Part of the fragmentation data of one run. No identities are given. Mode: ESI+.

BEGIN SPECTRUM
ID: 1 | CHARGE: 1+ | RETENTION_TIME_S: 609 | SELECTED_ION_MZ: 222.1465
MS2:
	50.050  5
	54.073  5
	62.091  5
	69.957  6
	83.872  6
	96.886  7
	114.101  8
	144.905  8
	205.121  8
	222.146  100
END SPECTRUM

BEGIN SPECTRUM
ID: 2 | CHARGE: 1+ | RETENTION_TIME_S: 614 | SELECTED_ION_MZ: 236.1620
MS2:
	90.977  6
	93.939  3
	94.096  3
	236.162  100
END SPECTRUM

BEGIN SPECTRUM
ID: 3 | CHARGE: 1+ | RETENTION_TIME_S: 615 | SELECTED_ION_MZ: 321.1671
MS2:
	263.125  12
	321.167  100
END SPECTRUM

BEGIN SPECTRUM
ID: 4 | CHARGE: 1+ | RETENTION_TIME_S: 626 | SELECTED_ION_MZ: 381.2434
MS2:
	100.007  7
	332.781  7
	381.243  100
END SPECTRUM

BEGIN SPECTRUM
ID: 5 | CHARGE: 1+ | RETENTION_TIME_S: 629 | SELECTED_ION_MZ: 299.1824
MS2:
	65.919  2
	79.053  2
	82.994  2
	253.177  15
	299.183  100
END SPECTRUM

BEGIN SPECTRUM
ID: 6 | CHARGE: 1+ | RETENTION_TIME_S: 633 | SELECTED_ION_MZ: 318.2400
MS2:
	145.022  6
	188.026  6
	244.859  6
	254.844  12
	259.837  5
	272.855  22
	318.241  100
END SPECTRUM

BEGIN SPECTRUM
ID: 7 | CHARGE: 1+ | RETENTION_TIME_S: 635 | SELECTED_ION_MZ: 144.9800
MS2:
	62.929  18
	103.956  13
	121.966  100
	122.970  1
	144.982  3
END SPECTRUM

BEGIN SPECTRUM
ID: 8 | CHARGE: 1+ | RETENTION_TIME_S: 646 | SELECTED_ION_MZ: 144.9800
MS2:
	62.929  19
	103.956  10
	121.966  100
	122.969  1
	144.982  3
END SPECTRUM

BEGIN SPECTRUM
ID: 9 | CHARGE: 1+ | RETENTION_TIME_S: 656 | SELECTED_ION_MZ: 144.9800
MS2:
	62.929  19
	103.955  12
	120.965  1
	121.966  100
	122.970  1
	144.983  3
END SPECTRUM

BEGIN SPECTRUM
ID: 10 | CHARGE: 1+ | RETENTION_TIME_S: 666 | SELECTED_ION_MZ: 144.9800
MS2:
	62.929  19
	103.956  11
	121.966  100
	144.983  3
END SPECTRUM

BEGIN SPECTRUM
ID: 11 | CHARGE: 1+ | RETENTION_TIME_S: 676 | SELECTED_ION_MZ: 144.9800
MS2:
	62.929  18
	103.956  12
	120.965  4
	121.966  100
	144.982  4
END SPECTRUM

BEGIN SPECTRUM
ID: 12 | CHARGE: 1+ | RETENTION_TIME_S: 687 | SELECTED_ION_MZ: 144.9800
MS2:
	62.929  19
	103.955  12
	120.965  3
	121.966  100
	122.964  2
	144.982  3
END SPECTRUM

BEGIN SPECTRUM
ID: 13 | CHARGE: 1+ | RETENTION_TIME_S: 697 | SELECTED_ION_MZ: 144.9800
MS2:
	62.929  18
	103.955  11
	120.965  4
	121.966  100
	122.964  1
	144.982  1
END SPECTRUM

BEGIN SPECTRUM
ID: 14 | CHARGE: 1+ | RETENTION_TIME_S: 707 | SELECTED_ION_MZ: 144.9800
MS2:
	62.929  19
	96.006  1
	103.955  13
	106.858  1
	120.965  3
	121.966  100
	122.964  3
	144.982  2
END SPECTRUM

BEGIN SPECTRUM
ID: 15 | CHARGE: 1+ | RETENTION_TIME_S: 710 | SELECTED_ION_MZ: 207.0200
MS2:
	87.071  3
	115.964  100
	132.122  3
	133.974  39
	156.992  3
	165.991  5
	184.002  13
END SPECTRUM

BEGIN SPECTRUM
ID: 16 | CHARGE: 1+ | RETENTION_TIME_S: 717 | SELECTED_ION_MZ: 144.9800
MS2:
	62.929  22
	103.955  15
	120.965  3
	121.966  100
END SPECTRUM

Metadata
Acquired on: Q Exactive
Run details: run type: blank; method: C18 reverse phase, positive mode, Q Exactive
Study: CMI - SEED - Cecum Metabolomics
